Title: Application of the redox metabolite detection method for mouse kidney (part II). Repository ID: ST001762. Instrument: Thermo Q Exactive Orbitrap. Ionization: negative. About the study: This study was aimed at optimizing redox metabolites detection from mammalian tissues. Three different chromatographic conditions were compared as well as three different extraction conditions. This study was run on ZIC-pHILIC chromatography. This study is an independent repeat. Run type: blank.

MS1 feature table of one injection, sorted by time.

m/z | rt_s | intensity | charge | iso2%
269.249 | 959 | 2.6e4 | - | -
150.938 | 960 | 5.0e4 | - | -
212.879 | 960 | 4.2e4 | - | -
280.207 | 960 | 3.8e4 | - | -
107.050 | 960 | 3.8e4 | - | -
159.066 | 960 | 3.4e4 | - | -
235.905 | 960 | 3.2e4 | - | -
256.915 | 960 | 3.1e4 | - | -
320.865 | 960 | 2.9e4 | - | -
392.835 | 960 | 2.7e4 | - | -
254.912 | 960 | 2.6e4 | - | -
299.913 | 960 | 2.5e4 | - | -
172.917 | 962 | 5.8e4 | - | -
148.962 | 962 | 5.7e4 | - | -
155.071 | 962 | 4.3e4 | - | -
168.961 | 962 | 4.0e4 | - | -
197.903 | 962 | 3.7e4 | - | -
196.936 | 962 | 3.5e4 | - | -
299.888 | 962 | 3.4e4 | - | -
253.145 | 962 | 3.2e4 | - | -
254.926 | 962 | 3.2e4 | - | -
156.952 | 962 | 3.1e4 | - | -
93.019 | 962 | 3.1e4 | - | -
319.899 | 962 | 2.9e4 | - | -
476.807 | 962 | 2.8e4 | - | -
273.890 | 963 | 2.5e4 | - | -
241.144 | 963 | 4.2e4 | - | -
146.025 | 963 | 3.9e4 | - | -
150.002 | 963 | 3.9e4 | - | -
238.913 | 963 | 3.4e4 | - | -
170.028 | 963 | 3.3e4 | - | -
223.134 | 963 | 3.2e4 | - | -
161.009 | 963 | 2.9e4 | - | -
131.071 | 963 | 2.9e4 | - | -
436.871 | 963 | 2.5e4 | - | -
134.961 | 965 | 3.4e4 | - | -
169.123 | 965 | 3.3e4 | - | -
116.933 | 965 | 2.9e4 | - | -
380.863 | 965 | 2.6e4 | - | -
274.888 | 965 | 2.5e4 | - | -
476.820 | 965 | 2.5e4 | - | -
116.924 | 966 | 5.3e4 | - | -
172.886 | 966 | 3.8e4 | - | -
182.010 | 966 | 3.7e4 | - | -
117.056 | 966 | 3.3e4 | - | -
292.891 | 966 | 3.1e4 | - | -
88.040 | 966 | 2.8e4 | - | -
378.858 | 966 | 2.6e4 | - | -
256.916 | 966 | 2.5e4 | - | -
322.862 | 966 | 2.5e4 | - | -
352.858 | 966 | 2.5e4 | - | -
176.895 | 968 | 4.8e4 | - | -
141.092 | 968 | 4.7e4 | - | -
162.894 | 968 | 4.1e4 | - | -
135.030 | 968 | 3.9e4 | - | -
102.056 | 968 | 3.6e4 | - | -
92.022 | 968 | 3.5e4 | - | -
134.895 | 968 | 3.2e4 | - | -
275.880 | 968 | 2.8e4 | - | -
297.153 | 968 | 2.6e4 | - | -
348.845 | 968 | 2.4e4 | - | -
112.999 | 969 | 5.9e4 | - | -
122.033 | 969 | 5.1e4 | - | -
156.955 | 969 | 4.8e4 | - | -
113.024 | 971 | 4.1e4 | - | -
273.890 | 971 | 2.6e4 | - | -
316.882 | 971 | 2.5e4 | - | -
318.887 | 971 | 2.5e4 | - | -
265.164 | 971 | 2.4e4 | - | -
223.028 | 972 | 5.1e4 | - | -
110.025 | 972 | 4.0e4 | - | -
137.036 | 972 | 3.4e4 | - | -
330.860 | 972 | 3.4e4 | - | -
510.877 | 972 | 3.4e4 | - | -
235.954 | 972 | 2.9e4 | - | -
320.865 | 972 | 2.8e4 | - | -
172.886 | 974 | 5.4e4 | - | -
286.922 | 974 | 5.0e4 | - | -
275.936 | 974 | 3.2e4 | - | -
312.902 | 974 | 2.8e4 | - | -
274.888 | 974 | 2.6e4 | - | -
354.922 | 974 | 2.5e4 | - | -
169.087 | 975 | 5.3e4 | - | -
188.954 | 975 | 5.2e4 | - | -
116.924 | 975 | 4.9e4 | - | -
213.186 | 975 | 4.7e4 | - | -
166.023 | 975 | 3.9e4 | - | -
194.897 | 975 | 3.8e4 | - | -
127.077 | 975 | 3.5e4 | - | -
348.861 | 975 | 3.2e4 | - | -
115.921 | 975 | 3.1e4 | - | -
287.880 | 975 | 2.9e4 | - | -
450.817 | 975 | 2.8e4 | - | -
156.952 | 975 | 2.8e4 | - | -
72.970 | 975 | 2.7e4 | - | -
299.913 | 975 | 2.7e4 | - | -
291.894 | 975 | 2.5e4 | - | -
358.881 | 975 | 2.5e4 | - | -
260.918 | 975 | 2.4e4 | - | -
85.012 | 977 | 5.1e4 | - | -
141.092 | 977 | 4.5e4 | - | -
197.958 | 977 | 3.8e4 | - | -
257.925 | 977 | 3.7e4 | - | -
126.092 | 977 | 3.4e4 | - | -
160.949 | 977 | 3.4e4 | - | -
292.891 | 977 | 2.9e4 | - | -
460.844 | 977 | 2.7e4 | - | -
109.041 | 977 | 2.5e4 | - | -
426.859 | 977 | 2.4e4 | - | -
115.004 | 978 | 5.5e4 | - | -
147.030 | 978 | 3.6e4 | - | -
370.853 | 978 | 3.4e4 | - | -
143.035 | 978 | 2.9e4 | - | -
304.861 | 978 | 2.8e4 | - | -
378.859 | 978 | 2.5e4 | - | -
354.922 | 978 | 2.5e4 | - | -
200.958 | 980 | 3.6e4 | - | -
238.913 | 980 | 3.5e4 | - | -
103.040 | 980 | 3.5e4 | - | -
111.045 | 980 | 3.0e4 | - | -
234.158 | 980 | 2.9e4 | - | -
221.155 | 980 | 2.4e4 | - | -
176.895 | 981 | 4.5e4 | - | -
197.903 | 981 | 3.5e4 | - | -
150.002 | 981 | 3.4e4 | - | -
111.020 | 981 | 3.2e4 | - | -
291.894 | 981 | 2.8e4 | - | -
169.098 | 981 | 2.7e4 | - | -
176.942 | 981 | 2.7e4 | - | -
352.858 | 981 | 2.6e4 | - | -
141.056 | 981 | 2.5e4 | - | -
394.863 | 981 | 2.5e4 | - | -
431.030 | 981 | 2.4e4 | - | -
223.134 | 983 | 3.5e4 | - | -
412.849 | 983 | 2.4e4 | - | -
255.901 | 984 | 5.1e4 | - | -
183.103 | 984 | 3.9e4 | - | -
297.917 | 984 | 3.5e4 | - | -
316.882 | 984 | 3.3e4 | - | -
182.010 | 984 | 3.1e4 | - | -
116.933 | 986 | 5.6e4 | - | -
322.862 | 986 | 4.7e4 | - | -
330.860 | 986 | 3.9e4 | - | -
187.098 | 986 | 2.4e4 | - | -
256.902 | 986 | 2.4e4 | - | -
370.844 | 987 | 3.7e4 | - | -
235.954 | 987 | 3.6e4 | - | -
194.896 | 987 | 3.5e4 | - | -
85.012 | 987 | 3.1e4 | - | -
310.902 | 987 | 2.7e4 | - | -
134.961 | 987 | 2.7e4 | - | -
464.992 | 987 | 2.5e4 | - | -
134.047 | 989 | 5.1e4 | - | -
102.056 | 989 | 3.7e4 | - | -
110.025 | 989 | 3.3e4 | - | -
117.056 | 989 | 2.9e4 | - | -
176.942 | 989 | 2.8e4 | - | -
116.924 | 990 | 4.7e4 | - | -
170.028 | 990 | 4.3e4 | - | -
134.986 | 990 | 3.8e4 | - | -
216.854 | 990 | 3.8e4 | - | -
72.970 | 990 | 3.6e4 | - | -
377.861 | 990 | 3.0e4 | - | -
199.098 | 990 | 2.7e4 | - | -
392.835 | 990 | 2.6e4 | - | -
386.844 | 990 | 2.6e4 | - | -
450.817 | 990 | 2.6e4 | - | -
159.894 | 990 | 2.4e4 | - | -
356.861 | 992 | 3.6e4 | - | -
254.926 | 992 | 2.7e4 | - | -
370.854 | 992 | 2.7e4 | - | -
137.024 | 992 | 2.7e4 | - | -
454.838 | 992 | 2.4e4 | - | -
239.140 | 993 | 5.9e4 | - | -
156.955 | 993 | 5.2e4 | - | -
164.939 | 993 | 4.9e4 | - | -
299.888 | 993 | 3.8e4 | - | -
103.040 | 993 | 3.2e4 | - | -
234.158 | 993 | 3.1e4 | - | -
190.919 | 993 | 3.1e4 | - | -
255.901 | 993 | 3.0e4 | - | -
127.040 | 993 | 2.8e4 | - | -
161.009 | 993 | 2.8e4 | - | -
121.041 | 993 | 2.8e4 | - | -
221.182 | 993 | 2.7e4 | - | -
213.143 | 993 | 2.7e4 | - | -
482.825 | 993 | 2.5e4 | - | -
187.061 | 993 | 2.5e4 | - | -
266.929 | 993 | 2.4e4 | - | -
392.835 | 995 | 3.6e4 | - | -
442.833 | 995 | 3.1e4 | - | -
111.020 | 995 | 2.7e4 | - | -
416.842 | 996 | 4.9e4 | - | -
137.941 | 996 | 3.8e4 | - | -
172.886 | 996 | 3.7e4 | - | -
160.936 | 996 | 3.6e4 | - | -
200.174 | 996 | 3.3e4 | - | -
107.050 | 996 | 3.1e4 | - | -
196.936 | 996 | 2.8e4 | - | -
476.808 | 996 | 2.6e4 | - | -
131.071 | 996 | 2.4e4 | - | -
227.071 | 996 | 2.4e4 | - | -
169.087 | 998 | 5.3e4 | - | -
116.933 | 998 | 4.6e4 | - | -
195.911 | 998 | 3.4e4 | - | -
436.870 | 998 | 2.8e4 | - | -
297.918 | 998 | 2.8e4 | - | -
265.164 | 998 | 2.8e4 | - | -
316.882 | 998 | 2.7e4 | - | -
274.887 | 998 | 2.7e4 | - | -
360.858 | 998 | 2.4e4 | - | -
149.097 | 999 | 4.7e4 | - | -
371.067 | 999 | 3.3e4 | - | -
342.873 | 999 | 3.1e4 | - | -
312.902 | 999 | 2.8e4 | - | -
113.061 | 1001 | 5.4e4 | - | -
88.040 | 1001 | 4.9e4 | - | -
110.025 | 1001 | 3.6e4 | - | -
235.904 | 1001 | 3.2e4 | - | -
116.924 | 1002 | 4.8e4 | - | -
352.870 | 1002 | 3.3e4 | - | -
315.894 | 1002 | 3.0e4 | - | -
356.876 | 1002 | 2.6e4 | - | -
255.901 | 1002 | 2.5e4 | - | -
150.938 | 1004 | 5.5e4 | - | -
340.862 | 1004 | 3.9e4 | - | -
103.040 | 1004 | 3.8e4 | - | -
199.098 | 1004 | 3.0e4 | - | -
352.858 | 1004 | 2.6e4 | - | -
370.854 | 1004 | 2.6e4 | - | -
154.972 | 1004 | 2.5e4 | - | -
426.859 | 1004 | 2.5e4 | - | -
337.867 | 1004 | 2.4e4 | - | -
117.056 | 1005 | 3.3e4 | - | -
212.879 | 1005 | 3.2e4 | - | -
227.129 | 1005 | 2.7e4 | - | -
173.082 | 1005 | 2.6e4 | - | -
320.866 | 1005 | 2.5e4 | - | -
299.888 | 1007 | 3.2e4 | - | -
370.843 | 1007 | 3.1e4 | - | -
297.918 | 1007 | 3.1e4 | - | -
213.143 | 1007 | 2.8e4 | - | -
238.128 | 1007 | 2.5e4 | - | -
315.894 | 1008 | 3.5e4 | - | -
319.900 | 1008 | 2.6e4 | - | -
240.888 | 1008 | 2.5e4 | - | -
137.036 | 1010 | 4.4e4 | - | -
141.092 | 1010 | 4.0e4 | - | -
92.022 | 1010 | 3.7e4 | - | -
134.986 | 1010 | 3.4e4 | - | -
156.955 | 1010 | 2.8e4 | - | -
145.123 | 1011 | 5.7e4 | - | -
185.118 | 1011 | 3.1e4 | - | -
107.050 | 1011 | 2.9e4 | - | -
288.895 | 1013 | 5.2e4 | - | -
122.025 | 1013 | 3.9e4 | - | -
137.941 | 1013 | 3.5e4 | - | -
190.919 | 1013 | 3.3e4 | - | -
96.960 | 1013 | 2.7e4 | - | -
86.025 | 1013 | 2.5e4 | - | -
96.985 | 1014 | 5.2e4 | - | -
155.071 | 1014 | 4.6e4 | - | -
241.145 | 1014 | 3.9e4 | - | -
137.024 | 1014 | 2.7e4 | - | -
389.853 | 1014 | 2.5e4 | - | -
287.880 | 1014 | 2.4e4 | - | -
99.045 | 1016 | 4.5e4 | - | -
111.020 | 1016 | 3.3e4 | - | -
197.903 | 1016 | 3.0e4 | - | -
200.174 | 1016 | 3.0e4 | - | -
115.921 | 1016 | 2.6e4 | - | -
169.098 | 1016 | 2.6e4 | - | -
221.155 | 1016 | 2.5e4 | - | -
410.825 | 1017 | 2.5e4 | - | -
348.862 | 1017 | 4.7e4 | - | -
118.918 | 1017 | 3.7e4 | - | -
141.056 | 1017 | 3.5e4 | - | -
284.867 | 1017 | 3.3e4 | - | -
388.892 | 1017 | 3.0e4 | - | -
412.849 | 1017 | 2.9e4 | - | -
156.908 | 1017 | 2.6e4 | - | -
238.913 | 1017 | 2.4e4 | - | -
436.870 | 1017 | 2.4e4 | - | -
169.087 | 1019 | 4.7e4 | - | -
299.888 | 1019 | 4.3e4 | - | -
476.808 | 1019 | 4.2e4 | - | -
113.024 | 1019 | 3.7e4 | - | -
187.098 | 1019 | 3.7e4 | - | -
154.087 | 1019 | 3.6e4 | - | -
170.028 | 1019 | 3.1e4 | - | -
212.879 | 1019 | 3.0e4 | - | -
111.009 | 1019 | 2.7e4 | - | -
396.847 | 1019 | 2.5e4 | - | -
166.023 | 1020 | 5.6e4 | - | -
182.010 | 1020 | 3.9e4 | - | -
159.066 | 1020 | 3.7e4 | - | -
330.860 | 1020 | 2.7e4 | - | -
431.030 | 1020 | 2.7e4 | - | -
370.894 | 1020 | 2.4e4 | - | -
411.834 | 1020 | 2.4e4 | - | -
280.207 | 1022 | 4.1e4 | - | -
194.082 | 1022 | 3.7e4 | - | -
114.020 | 1022 | 3.5e4 | - | -
88.040 | 1022 | 3.1e4 | - | -
185.118 | 1022 | 2.9e4 | - | -
213.143 | 1022 | 2.8e4 | - | -
221.155 | 1022 | 2.6e4 | - | -
255.901 | 1023 | 4.3e4 | - | -
197.987 | 1023 | 4.1e4 | - | -
141.092 | 1023 | 4.0e4 | - | -
339.200 | 1023 | 3.6e4 | - | -
227.071 | 1023 | 3.5e4 | - | -
316.883 | 1023 | 2.8e4 | - | -
278.850 | 1023 | 2.8e4 | - | -
297.917 | 1023 | 2.5e4 | - | -
292.891 | 1023 | 2.4e4 | - | -
388.854 | 1025 | 5.2e4 | - | -
103.040 | 1025 | 3.9e4 | - | -
257.925 | 1025 | 3.8e4 | - | -
520.810 | 1025 | 3.7e4 | - | -
107.050 | 1025 | 3.7e4 | - | -
147.030 | 1025 | 3.6e4 | - | -
137.024 | 1025 | 3.5e4 | - | -
234.158 | 1025 | 3.3e4 | - | -
197.958 | 1025 | 3.3e4 | - | -
372.877 | 1025 | 3.1e4 | - | -
176.895 | 1026 | 4.7e4 | - | -
150.002 | 1026 | 3.7e4 | - | -
190.919 | 1026 | 3.7e4 | - | -
377.860 | 1026 | 3.4e4 | - | -
221.182 | 1026 | 3.4e4 | - | -
156.953 | 1026 | 3.0e4 | - | -
362.866 | 1026 | 2.7e4 | - | -
225.150 | 1026 | 2.7e4 | - | -
320.866 | 1026 | 2.6e4 | - | -
412.849 | 1026 | 2.4e4 | - | -
156.908 | 1028 | 3.1e4 | - | -
105.056 | 1028 | 2.7e4 | - | -
93.019 | 1028 | 2.5e4 | - | -
172.886 | 1029 | 3.4e4 | - | -
234.932 | 1031 | 4.4e4 | - | -
232.937 | 1031 | 4.2e4 | - | -
169.087 | 1031 | 2.8e4 | - | -
265.164 | 1031 | 2.8e4 | - | -
238.128 | 1031 | 2.6e4 | - | -
134.961 | 1031 | 2.5e4 | - | -
149.097 | 1032 | 4.6e4 | - | -
287.880 | 1032 | 4.1e4 | - | -
460.844 | 1032 | 4.1e4 | - | -
197.903 | 1032 | 3.6e4 | - | -
256.916 | 1032 | 3.5e4 | - | -
312.902 | 1032 | 3.1e4 | - | -
213.143 | 1032 | 2.8e4 | - | -
254.926 | 1032 | 2.5e4 | - | -
259.921 | 1032 | 2.5e4 | - | -
393.863 | 1032 | 2.5e4 | - | -
450.818 | 1034 | 3.1e4 | - | -
212.879 | 1034 | 2.7e4 | - | -
216.854 | 1034 | 2.7e4 | - | -
408.900 | 1035 | 4.7e4 | - | -
286.922 | 1035 | 3.6e4 | - | -
115.004 | 1035 | 3.2e4 | - | -
356.875 | 1035 | 3.2e4 | - | -
116.080 | 1035 | 2.8e4 | - | -
266.929 | 1035 | 2.8e4 | - | -
318.888 | 1035 | 2.7e4 | - | -
103.040 | 1035 | 2.7e4 | - | -
169.087 | 1037 | 4.5e4 | - | -
127.076 | 1037 | 4.4e4 | - | -
239.871 | 1037 | 3.7e4 | - | -
292.192 | 1037 | 2.9e4 | - | -
235.904 | 1037 | 2.9e4 | - | -
454.838 | 1037 | 2.6e4 | - | -
426.857 | 1037 | 2.5e4 | - | -
197.958 | 1038 | 4.3e4 | - | -
187.098 | 1038 | 3.2e4 | - | -
146.966 | 1038 | 3.1e4 | - | -
410.825 | 1038 | 2.8e4 | - | -
298.047 | 1038 | 2.7e4 | - | -
249.171 | 1038 | 2.4e4 | - | -
190.919 | 1040 | 4.2e4 | - | -
253.217 | 1040 | 3.9e4 | - | -
127.040 | 1040 | 3.5e4 | - | -
92.022 | 1041 | 3.9e4 | - | -
156.955 | 1041 | 3.6e4 | - | -
352.895 | 1041 | 3.2e4 | - | -
536.784 | 1041 | 2.9e4 | - | -
275.935 | 1041 | 2.5e4 | - | -
370.854 | 1043 | 5.0e4 | - | -
476.807 | 1043 | 4.4e4 | - | -
150.938 | 1043 | 3.9e4 | - | -
313.931 | 1043 | 3.8e4 | - | -
316.882 | 1043 | 3.6e4 | - | -
300.904 | 1043 | 2.6e4 | - | -
287.880 | 1043 | 2.6e4 | - | -
482.825 | 1044 | 3.2e4 | - | -
428.838 | 1044 | 3.0e4 | - | -
169.123 | 1044 | 2.9e4 | - | -
153.092 | 1044 | 2.4e4 | - | -
199.134 | 1044 | 2.4e4 | - | -
